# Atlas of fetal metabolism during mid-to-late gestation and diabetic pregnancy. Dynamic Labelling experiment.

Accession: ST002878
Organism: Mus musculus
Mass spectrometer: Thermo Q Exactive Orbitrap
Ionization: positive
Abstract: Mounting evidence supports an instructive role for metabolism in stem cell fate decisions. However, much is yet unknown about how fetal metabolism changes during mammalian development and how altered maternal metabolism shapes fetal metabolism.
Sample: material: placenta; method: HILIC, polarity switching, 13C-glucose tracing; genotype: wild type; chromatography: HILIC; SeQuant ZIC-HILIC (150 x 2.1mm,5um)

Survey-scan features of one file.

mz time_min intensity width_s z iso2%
835.7559 15.57 1.3e4 20 - -
393.8634 15.57 1.3e4 27 - -
855.7653 15.57 1.3e4 20 - -
837.7262 15.57 1.3e4 20 - -
877.7467 15.57 1.2e4 17 - -
990.7557 15.57 1.2e4 23 - -
718.8008 15.57 1.2e4 20 - -
689.7735 15.57 1.1e4 20 - -
466.8555 15.57 1.1e4 30 - -
886.7636 15.57 1.1e4 17 - -
623.8276 15.57 1.1e4 23 - -
795.7363 15.57 1.0e4 17 - -
910.7208 15.57 1.0e4 23 - -
908.7456 15.57 9.7e3 13 - -
802.7821 15.57 9.6e3 20 - -
773.7539 15.57 9.4e3 20 - -
398.8844 15.57 9.2e3 31 - -
375.1882 15.57 9.2e3 27 - -
791.7912 15.57 9.1e3 20 - -
548.8636 15.57 8.8e3 33 - -
822.7392 15.57 8.2e3 31 - -
806.7280 15.57 5.7e3 20 - -
162.9532 15.57 5.6e3 60 - -
519.8383 15.63 2.7e4 27 - -
420.8659 15.63 1.9e4 34 - -
274.9039 15.63 1.7e4 23 - -
870.7002 15.63 1.6e4 27 - -
572.8026 15.63 1.2e4 20 - -
932.7019 15.63 1.2e4 27 - -
800.8092 15.63 7.6e3 44 - -
647.7816 15.63 6.7e3 23 - -
126.0550 15.63 4.9e3 64 - -
200.1642 15.63 3.8e3 20 - -
228.0061 15.68 2.1e4 24 - -
560.7961 15.68 7.5e3 27 - -
622.7964 15.68 6.5e3 17 - -
356.8550 15.74 9.3e4 11 - -
84.9117 15.74 8.4e4 17 - -
396.8476 15.74 8.3e4 11 - -
462.8192 15.74 5.8e4 11 - -
184.9197 15.74 5.3e4 14 - -
568.7831 15.74 5.2e4 11 - -
86.9091 15.74 3.1e4 17 - -
182.9485 15.74 6.5e3 17 - -
146.9253 15.80 6.0e4 14 - -
282.8389 15.86 1.1e5 10 - -
78.9562 15.86 7.0e4 18 - -
200.8935 15.86 4.8e4 14 - -
460.7430 15.86 1.9e4 17 - -
80.9543 15.86 6.5e3 31 - -
398.7688 15.91 3.0e4 24 - -
538.6789 15.91 1.3e4 20 - -
140.9173 15.91 1.0e4 34 - -
696.5725 15.91 7.9e3 20 - -
360.8129 15.91 6.7e3 20 - -
266.1511 15.91 5.7e3 17 - -
920.5285 15.91 5.2e3 20 - -
216.8674 15.97 1.0e5 27 - -
180.8712 15.97 7.7e4 17 - -
354.7790 15.97 7.2e4 27 - -
138.9192 15.97 7.1e4 34 - -
276.8309 15.97 5.8e4 17 - -
332.1613 15.97 4.2e4 34 1 -
514.6988 15.97 3.5e4 20 - -
376.7869 15.97 3.2e4 20 - -
536.6807 15.97 2.3e4 20 - -
498.7248 15.97 2.2e4 24 - -
516.6971 15.97 2.0e4 17 1 -
218.8656 15.97 2.0e4 27 - -
492.6908 15.97 1.9e4 20 - -
476.7426 15.97 1.9e4 14 - -
438.7228 15.97 1.8e4 24 - -
636.6362 15.97 1.7e4 20 - -
616.6523 15.97 1.6e4 14 - -
318.7826 15.97 1.6e4 17 - -
278.8289 15.97 1.4e4 17 - -
714.6107 15.97 1.4e4 14 - -
814.5665 15.97 1.3e4 14 - -
94.9268 15.97 1.3e4 14 - -
798.5929 15.97 1.2e4 20 - -
172.9191 15.97 1.1e4 24 - -
260.8571 15.97 1.1e4 27 - -
674.5919 15.97 1.0e4 17 - -
500.7229 15.97 9.5e3 24 - -
250.0639 15.97 9.3e3 27 - -
460.7687 15.97 9.2e3 24 - -
400.7667 15.97 9.2e3 24 - -
800.5910 15.97 8.7e3 20 - -
600.6781 15.97 8.7e3 20 - -
545.6673 15.97 7.9e3 14 - -
700.6347 15.97 7.7e3 17 - -
898.5471 15.97 7.5e3 14 - -
164.8974 15.97 7.4e3 20 - -
351.1305 15.97 7.1e3 44 - -
562.7228 15.97 6.8e3 20 - -
302.8089 15.97 5.0e3 20 - -
254.0441 15.97 5.0e3 24 - -
370.7530 16.03 1.0e5 20 - -
198.9225 16.03 9.9e4 24 - -
234.8393 16.03 5.1e4 17 - -
